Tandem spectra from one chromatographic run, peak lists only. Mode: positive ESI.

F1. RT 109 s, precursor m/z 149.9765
149.9755;100|138.0466;13|132.9992;14|132.0037;11|123.0804;15|
118.0922;13|116.9736;16|109.0992;15|108.0800;12|107.0531;17

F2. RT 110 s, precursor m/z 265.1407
265.1382;100|255.9144;13|249.1484;21|247.1991;15|244.0990;18|
237.1113;17|223.1463;17|219.1757;15|212.1428;15|207.0958;19|
207.0697;13|173.0929;19|159.0311;17|155.1070;17|153.0513;14|
149.0977;18|144.9875;13|110.0712;18|108.0263;23|95.0864;18|
85.1022;19|76.0388;13

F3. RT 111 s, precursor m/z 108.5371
106.5416;46|101.0071;30|98.5130;100|97.5133;31|97.0251;30|
87.0017;22

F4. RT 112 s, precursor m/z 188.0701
174.0175;63|171.1039;56|170.9860;62|169.1271;36|169.0848;65|
168.9798;44|166.9829;40|165.9691;47|163.9601;53|154.0540;68|
151.1047;47|147.9694;63|146.0626;100|143.9814;65|130.0853;40|
129.9742;94|126.0938;49|120.9765;56|118.0706;68|101.0591;59|
97.9949;44|84.9574;67

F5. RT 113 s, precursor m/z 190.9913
190.9922;36|172.9987;39|172.1056;54|171.9883;49|169.9729;46|
167.9738;81|166.9828;48|149.9875;36|149.9675;66|144.0959;38|
132.9602;36|131.9329;40|130.0844;100|125.9777;54|121.9471;38|
117.9648;54|116.9629;42|109.0307;42|105.9760;83|98.9537;36|
96.9644;44|95.0903;41

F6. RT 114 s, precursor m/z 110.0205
110.0190;66|100.0324;73|98.0205;81|96.0153;34|88.0265;100

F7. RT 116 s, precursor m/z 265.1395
265.1431;100|249.1379;23|241.0336;24|231.1370;17|223.0275;15|
222.1199;30|217.1085;21|209.1218;21|203.1308;5|191.9991;17|
191.0966;10|182.8870;28|179.0705;29|167.0111;25|162.9967;23|
153.1325;17|145.1024;32|127.0780;13|109.1034;27|97.0995;19|
95.0850;39|95.0457;18

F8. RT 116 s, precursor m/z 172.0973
172.0997;67|160.0701;66|156.1163;76|155.1058;68|151.0680;71|
149.9388;58|143.1168;66|139.0341;56|132.0029;37|131.9284;51|
125.0979;76|115.9652;47|115.0371;53|113.0275;100|111.0797;59|
109.1024;68|96.0894;71

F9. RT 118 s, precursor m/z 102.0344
97.0258;46|88.0247;52|84.9610;26|83.9489;29|79.0185;100

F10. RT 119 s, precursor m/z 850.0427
850.0480;51|809.0018;16|808.1497;8|807.9982;100|583.9750;8|
563.9568;14|563.2551;12|543.9738;10|475.9768;11|459.3265;8|
451.9384;8|447.2676;7|447.0112;8|442.8931;15|388.9912;12|
373.0618;9|360.9395;10|316.0160;8|299.9386;10|249.9072;12|
248.9184;16|172.0847;8

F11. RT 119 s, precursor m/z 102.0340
88.0229;80|84.0819;74|79.0219;100

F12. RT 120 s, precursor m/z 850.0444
850.0362;50|808.9975;43|807.9979;100|768.6115;11|693.9708;12|
685.6842;16|675.9805;15|655.9621;12|641.0756;12|584.0143;16|
563.9816;13|543.9646;14|478.4129;25|440.4612;12|359.9466;16|
348.9703;13|323.9497;13|320.9261;18|315.9416;14|267.0061;14|
258.9636;14|256.9679;13

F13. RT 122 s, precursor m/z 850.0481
850.0535;100|809.0005;50|807.9981;100|807.8474;16|744.8445;15|
676.9820;14|675.9735;53|655.9850;19|635.9579;18|549.8974;15|
492.9412;15|433.9474;16|370.9681;16|359.9656;13|358.0595;17|
312.8748;13|269.1525;16|268.0186;17|245.9348;14|229.9234;18|
212.9107;13|167.9346;13

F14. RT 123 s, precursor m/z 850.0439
850.0555;85|810.0213;15|809.0004;15|808.0026;100|797.0687;14|
677.9863;12|675.9841;19|583.9764;19|582.9584;13|563.9727;13|
561.9679;13|543.4042;15|503.9622;15|431.9703;17|357.9469;12|
351.8608;12|339.9369;17|276.9613;13|267.0075;11|245.9475;12|
217.0383;14|164.9544;12

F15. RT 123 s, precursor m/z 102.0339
102.0347;35|97.0290;42|88.0235;81|79.0168;100

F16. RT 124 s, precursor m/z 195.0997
195.0963;100|177.1602;31|176.9301;21|172.9875;41|171.9753;40|
171.9544;30|165.0642;34|155.1094;12|155.0674;19|154.0811;23|
153.9528;32|152.9579;25|150.0995;25|141.0598;27|141.0268;13|
136.9743;33|136.0751;61|133.1024;20|133.0680;36|98.9596;38|
97.9575;23|74.9299;19

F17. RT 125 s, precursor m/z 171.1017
160.0481;80|155.1045;78|150.0630;78|135.1238;66|134.9390;90|
134.8790;100|133.9639;65|132.0357;72|132.0106;79|130.0127;99|
127.0690;49|109.9586;100|109.1034;89|108.0945;54|107.0882;74|
91.0532;34|84.9629;62

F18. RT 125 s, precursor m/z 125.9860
108.9851;72|106.0210;75|99.0051;64|97.0643;75|89.9393;37|
84.9611;100|78.9544;61

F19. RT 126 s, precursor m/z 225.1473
225.1464;69|215.1416;55|207.1331;76|207.0169;39|190.1250;42|
184.9685;64|183.1129;46|182.9838;87|165.1255;37|159.9732;52|
156.9446;42|155.0723;42|144.0005;38|141.9593;100|140.0510;56|
139.1162;67|137.0930;49|133.0863;42|129.0940;64|127.0793;55|
123.0840;74|111.0788;47

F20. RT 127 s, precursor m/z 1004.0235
966.8083;10|959.9958;12|944.9900;36|943.9938;100|856.9412;11|
843.7234;11|797.6469;11|738.4508;16|690.7177;11|688.7806;13|
673.9132;11|652.7719;10|647.8137;12|619.8960;12|582.7999;10|
542.0054;17|540.9830;11|532.9120;10|523.0995;14|465.9160;11|
427.0179;11|424.4705;18

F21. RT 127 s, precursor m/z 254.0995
254.1011;59|240.9503;24|231.0252;31|219.1021;30|201.1297;27|
199.0599;21|196.9534;26|195.0981;23|193.0805;29|193.0308;21|
189.9496;32|186.1113;43|172.0987;100|171.0094;20|164.9723;31|
143.0359;28|133.0841;27|119.0859;21|111.1186;34|99.1139;24|
97.0995;32|93.0714;33

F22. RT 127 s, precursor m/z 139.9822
139.9809;100|126.9615;35|125.9666;40|121.9669;30|119.0274;36|
116.9672;62|98.9594;42|97.9929;23|93.0675;27|82.0292;30|
81.9464;36

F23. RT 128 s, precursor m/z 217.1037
217.1045;100|198.0179;9|197.9535;19|194.9441;56|183.1398;21|
176.9380;21|175.9345;22|174.9966;38|174.9576;10|172.0874;29|
171.0094;37|162.0842;35|161.1314;23|158.0798;23|157.0941;32|
156.0741;49|155.1292;34|133.0611;16|130.9847;30|115.0721;29

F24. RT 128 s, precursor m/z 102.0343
97.0271;25|91.9756;12|91.8803;16|91.0248;10|88.0238;53|
85.0711;6|84.9611;38|82.9971;22|79.1099;6|79.0187;100

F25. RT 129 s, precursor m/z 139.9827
139.9815;100|137.0906;23|126.9570;30|124.0483;32|123.0826;51|
122.9745;26|122.1426;16|121.9731;59|121.0314;30|116.9662;73|
113.0951;24|100.0364;34|98.9533;28|98.0283;58|97.0662;27|
95.0806;26|82.0274;43|80.9445;36|80.0143;32

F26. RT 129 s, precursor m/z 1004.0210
945.9953;13|944.9875;30|943.9869;100|883.4839;20|780.3690;17|
765.9687;11|715.9718;25|659.0905;19|656.1896;16|565.7870;14|
514.9604;25|511.7982;12|483.9080;21|433.9062;17|387.0215;11|
382.8946;22|379.9515;17|324.1504;23|317.9097;14|254.9547;11|
253.0884;17|157.0766;17

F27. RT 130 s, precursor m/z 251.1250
251.1274;100|249.1473;30|236.0166;23|233.1149;23|230.1075;38|
225.1375;26|207.9964;28|194.0015;26|193.0971;21|192.0956;38|
191.1406;30|191.1021;24|191.0252;40|186.1438;40|180.9591;33|
175.1127;7|172.0274;24|150.1336;34|134.0490;34|113.0592;38|
113.0212;21|83.0515;10

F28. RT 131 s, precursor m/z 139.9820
139.9823;100|137.8856;4|122.9702;16|121.9747;30|116.9662;17|
113.0994;17|98.9537;10|96.0543;22|82.0274;13

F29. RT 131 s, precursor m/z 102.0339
91.0255;26|88.1235;11|88.0243;100|88.0097;26|84.9611;26|
79.0182;49

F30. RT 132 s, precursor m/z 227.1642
224.0560;54|221.1019;71|210.1552;49|209.1559;59|209.1225;77|
208.1742;90|204.9654;25|191.1434;58|185.9893;81|182.9059;100|
181.0768;74|169.1194;42|163.0957;94|150.9313;91|140.9914;59|
134.1043;71|107.9664;55

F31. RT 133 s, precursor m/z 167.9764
165.9927;18|158.0498;32|154.0564;27|151.0746;44|151.0387;50|
150.9679;41|149.9655;71|143.9981;70|141.0527;44|125.9904;100|
125.0934;52|125.0609;44|123.9708;28|123.0848;40|121.9779;37|
115.0443;50|113.0592;39|94.0405;28|84.9574;34

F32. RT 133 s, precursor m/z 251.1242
251.1226;100|241.0922;36|235.1271;35|233.1483;27|232.0598;31|
226.9458;30|226.0153;33|219.9887;34|218.1320;45|213.7616;31|
211.0945;32|209.1218;50|187.1488;42|157.1040;49|147.1234;41|
137.9603;29|137.0650;47|136.1054;33|135.0822;41|127.1094;32|
97.9693;27|97.0995;43

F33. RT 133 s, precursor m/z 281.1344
281.1356;62|265.1476;40|265.0457;38|251.0841;33|242.2543;35|
239.1299;37|232.9085;47|229.0802;58|227.0776;40|223.0940;100|
221.9807;36|221.1846;37|220.1303;33|214.0291;44|187.1161;43|
183.0349;42|179.1184;51|173.0040;42|153.0882;34|149.0977;70|
149.0273;42|91.0570;38

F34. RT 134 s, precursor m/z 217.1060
217.1083;100|206.0369;26|199.1356;22|199.0963;30|194.9426;26|
181.1275;29|177.1231;35|176.9353;30|174.9497;24|172.0939;32|
166.0951;36|161.1011;30|157.0871;33|142.0864;29|139.0763;19|
128.9855;34|127.1116;34|127.0713;21|125.9800;28|109.0972;22|
86.0586;27

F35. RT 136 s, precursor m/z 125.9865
110.9719;46|99.0091;49|97.0643;52|93.9827;40|84.9612;100

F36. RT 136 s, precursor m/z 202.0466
202.0480;100|186.0272;17|183.0430;26|177.9788;25|166.0156;33|
162.0108;29|160.9611;28|158.0873;31|151.1462;23|144.9922;33|
143.9957;34|143.1025;29|139.0787;21|137.9626;25|132.0814;21|
103.0756;25|97.9772;30|97.0231;38|91.0494;25|87.0388;35|
85.1040;38

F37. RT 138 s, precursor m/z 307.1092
307.1128;100|305.1099;16|291.1976;15|289.2726;21|289.1386;15|
289.1082;19|286.0638;17|283.0422;20|267.1230;19|264.0529;15|
249.1050;15|238.0776;53|225.1076;18|220.0666;46|189.1640;17|
189.0437;15|169.0457;16|166.0464;20|160.0329;16|134.1019;19|
116.9886;16|97.0681;20

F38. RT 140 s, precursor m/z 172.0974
172.0989;100|162.0310;35|155.1031;30|155.0771;29|150.0142;63|
138.0559;45|138.0256;43|134.9412;22|127.0421;27|125.9866;49|
125.1378;39|112.0720;28|111.1102;19|111.0326;39|109.0971;23|
108.0903;31|107.0826;36|95.0825;29|93.0713;22|87.0462;39|
84.9574;24|83.0478;34

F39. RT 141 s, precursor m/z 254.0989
254.0997;100|237.2245;28|231.0674;25|227.0386;27|225.0121;23|
224.9853;21|219.1255;25|205.1902;23|195.0690;27|195.0135;21|
194.0762;23|189.0054;19|187.0780;29|185.1523;21|172.0971;96|
166.0951;28|139.1162;32|133.0886;24|128.0727;22|103.0413;25|
95.0573;22|83.0514;30

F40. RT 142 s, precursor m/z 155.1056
155.1021;99|137.0954;100|137.0231;53|131.9740;37|127.1093;34|
121.0421;41|114.9633;53|113.9636;57|113.0972;39|109.0971;35|
101.0610;53|97.0642;48

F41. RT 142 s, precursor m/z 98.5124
98.9833;100|98.5096;77|98.0342;73

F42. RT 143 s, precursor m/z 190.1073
190.1108;50|179.0146;22|167.9783;100|166.9829;22|161.0430;22|
153.0267;18|150.9629;23|149.9638;42|148.9666;21|147.9686;16|
146.0450;19|144.9731;16|143.9976;17|137.9865;17|136.9556;15|
130.0875;45|129.9763;16|126.9525;16|124.9645;17|115.0123;24|
105.9741;32|101.0630;30

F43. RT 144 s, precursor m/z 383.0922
383.0932;100|381.2236;31|381.0800;22|344.6522;20|333.1713;19|
326.0286;27|323.2239;27|295.1907;19|281.0523;29|271.1163;24|
271.0541;18|220.0329;22|212.0949;20|185.0425;27|170.0850;29|
167.0830;20|165.0539;23|164.9671;21|158.9985;20|136.0776;22|
129.1030;20|95.0844;25

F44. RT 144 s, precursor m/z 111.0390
101.0311;78|99.0110;73|87.0040;100|79.0197;40|77.9945;76

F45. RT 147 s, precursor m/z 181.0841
181.0867;100|171.0640;32|170.0643;39|165.1281;30|164.0085;31|
159.9719;28|158.9769;29|141.9597;42|141.1000;40|139.9570;25|
129.9719;27|125.0623;41|121.9691;31|121.1034;30|119.0946;34|
119.0057;28|114.0401;48|109.0308;31|106.0210;32|97.9670;29|
95.9744;24|95.0806;39

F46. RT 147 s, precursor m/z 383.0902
373.1964;74|366.2468;64|358.2855;93|351.1601;63|337.9933;69|
335.1812;73|323.1994;67|307.1798;59|301.0882;56|293.1075;69|
267.1505;100|249.1097;60|240.0775;63|233.0755;59|201.0395;60|
194.9969;58|176.0875;57|171.1108;62|167.0599;80|161.0406;58|
111.0935;57|98.9854;59

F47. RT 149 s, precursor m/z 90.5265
88.0239;89|79.0186;100

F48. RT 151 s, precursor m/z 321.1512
321.1499;100|319.1294;25|305.0593;25|303.1729;25|303.1397;66|
299.0872;21|290.9467;21|286.0740;24|281.2524;23|274.0870;24|
263.1299;23|263.0583;36|245.0441;29|229.0080;32|219.1580;33|
209.1132;29|197.0539;28|173.1295;23|151.0998;20|148.0581;24|
141.0527;26|139.0425;21

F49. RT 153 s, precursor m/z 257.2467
257.2452;100|238.1595;19|236.9889;14|219.0551;15|215.0629;14|
205.1277;15|197.0818;13|195.1052;13|185.0416;14|181.0875;25|
181.0233;18|171.0926;16|165.0974;13|161.0154;14|137.0590;13|
133.0752;13|127.9693;12|117.0898;12|115.0806;16|103.0751;12|
95.0923;12|85.1004;13

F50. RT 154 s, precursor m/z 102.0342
100.0325;31|97.0310;46|95.0341;45|92.0100;8|91.0257;58|
88.0241;100|84.9603;34|79.0169;68|75.0108;29

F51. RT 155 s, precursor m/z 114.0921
114.0914;100|88.8416;1

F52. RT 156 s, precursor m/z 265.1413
265.1435;100|249.1402;22|246.0534;27|243.0347;21|241.0181;26|
218.0469;17|211.1622;24|205.0878;18|193.0418;16|192.9893;17|
185.1199;16|161.0658;19|149.0249;18|137.1372;17|125.0579;17|
123.0429;19|121.0968;16|112.9958;16|97.9654;19|97.1015;17|
95.0864;19|85.0985;17

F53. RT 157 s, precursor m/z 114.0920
114.1292;8|114.0922;100|114.0642;10|113.9668;10|113.0980;23|
113.0697;8|113.0254;6

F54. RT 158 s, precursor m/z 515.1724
515.1714;100|482.1601;11|465.4396;10|428.0866;14|427.2479;13|
369.1210;10|369.0943;14|334.2027;11|331.1061;10|327.0920;11|
326.1255;12|319.1089;14|317.1338;11|293.0951;11|272.1222;16|
268.1033;11|267.1569;10|258.0655;10|240.0824;10|211.0957;10|
187.1215;12|157.0741;15

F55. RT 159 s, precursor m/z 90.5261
90.5228;28|88.0240;42|82.1949;7|79.0165;100

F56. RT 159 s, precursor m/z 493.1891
331.1385;21|313.0647;24|295.1114;33|277.1018;44|277.0702;24|
251.1270;21|251.0956;48|240.0832;22|238.0211;25|227.0902;27|
225.1612;31|223.1045;22|206.0539;26|197.0805;29|186.0867;34|
185.0823;100|154.0612;20|153.0521;31|129.0588;26|127.0488;25|
85.0297;24|80.0622;20

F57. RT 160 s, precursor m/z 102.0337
100.0284;25|97.0270;15|88.0237;100|79.0691;5|79.0189;34

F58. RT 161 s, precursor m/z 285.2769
285.2772;100|283.1090;39|280.0466;38|251.1673;40|239.0467;35|
229.2215;32|225.2238;36|225.0836;45|215.2056;42|205.0222;39|
199.1299;34|193.0859;33|192.0816;33|176.9564;54|174.1065;44|
143.1095;65|131.0438;41|117.0875;44|103.0770;34|89.0609;47|
83.0858;46|81.0686;55

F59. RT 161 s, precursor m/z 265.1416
265.1412;100|250.1649;24|249.1503;27|247.1678;29|247.1366;28|
243.0655;22|238.0365;25|220.1125;24|211.1101;27|207.0626;44|
205.0222;20|203.0230;29|199.0654;23|189.0956;21|185.0414;29|
175.0705;51|151.0753;21|137.1313;23|133.1000;26|124.0748;27|
99.0438;34|95.0883;31

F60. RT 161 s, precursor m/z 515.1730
515.1736;100|513.1577;9|498.1500;8|489.7901;8|478.0608;9|
461.3737;10|437.2326;11|420.2211;7|402.9834;10|383.1176;7|
369.1137;7|329.1193;9|320.3814;7|290.1434;7|289.1656;7|
277.9611;9|239.0590;8|225.1105;8|217.0029;7|173.0980;10|
143.9837;7|140.0721;9

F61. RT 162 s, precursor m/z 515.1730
515.1712;100|512.1804;7|511.4473;7|486.1145;9|485.1375;9|
441.1208;9|437.2328;16|428.1565;9|369.1095;11|337.1859;8|
335.0063;7|331.0916;9|325.1927;10|305.1411;9|285.9327;8|
284.1537;7|261.1084;7|243.1121;7|206.0911;8|195.0357;8|
186.0814;8|167.0393;7

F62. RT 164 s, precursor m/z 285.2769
285.2775;100|282.0063;18|275.0818;22|264.1272;18|246.0471;17|
243.0873;17|226.1019;18|223.9339;20|223.0512;25|221.1195;20|
208.1383;18|201.0000;26|191.0856;19|181.0932;24|172.0456;18|
149.0928;18|137.1348;20|125.0600;19|113.1395;19|87.0425;23|
85.1012;41|85.0288;19

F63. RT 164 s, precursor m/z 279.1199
279.1198;100|248.0846;22|222.9116;23|221.0732;27|219.0549;22|
205.0792;24|203.1761;21|193.9378;24|179.1317;21|167.1447;23|
165.1306;22|163.9829;26|161.0621;26|159.0636;24|158.0573;28|
155.0697;22|149.0217;34|139.0786;28|112.9915;21|107.0490;25|
86.0954;22|85.0288;24

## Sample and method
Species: Homo sapiens
Instrument: maXis
Preparation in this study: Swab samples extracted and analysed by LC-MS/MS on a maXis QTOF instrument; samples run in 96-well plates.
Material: skin of right hand
Project: Amazon skin and environmental samples
